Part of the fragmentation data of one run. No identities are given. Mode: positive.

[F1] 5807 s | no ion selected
# DOMINANT, above 70% of base peak
650.7, 657.3, 971.9

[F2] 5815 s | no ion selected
# DOMINANT, above 70% of base peak
652.0

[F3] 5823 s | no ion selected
# DOMINANT, above 70% of base peak
1085.7

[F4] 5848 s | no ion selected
# DOMINANT, above 70% of base peak
682.0

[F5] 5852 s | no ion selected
# DOMINANT, above 70% of base peak
651.9, 722.8

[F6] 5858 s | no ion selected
# DOMINANT, above 70% of base peak
620.3

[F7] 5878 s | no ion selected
# DOMINANT, above 70% of base peak
559.8, 857.9

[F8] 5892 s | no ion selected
# DOMINANT, above 70% of base peak
593.7

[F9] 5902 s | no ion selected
# DOMINANT, above 70% of base peak
666.5

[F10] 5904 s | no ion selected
# DOMINANT, above 70% of base peak
612.8

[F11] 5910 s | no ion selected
# DOMINANT, above 70% of base peak
973.5

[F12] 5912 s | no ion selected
# DOMINANT, above 70% of base peak
782.2

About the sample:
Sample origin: Homo sapiens
MS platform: ABI Sciex 4000 QTrap
Study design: Lipidomics of fibroblasts defective in peroxisome division factors (DLP1, NME3, Pex11β) compared with controls. Mouse embryonic fibroblasts from Drp1- and Pex11β-knockout mice are compared with wild type. Phospholipid composition was measured by targeted LC-MS/MS.
Method: reversed phase, PC detection
Material: cultured human fibroblasts
This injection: chromatography: Reversed phase; Aquity BEH C18 (150 × 1.0 mm, 1.7 μm)
Title: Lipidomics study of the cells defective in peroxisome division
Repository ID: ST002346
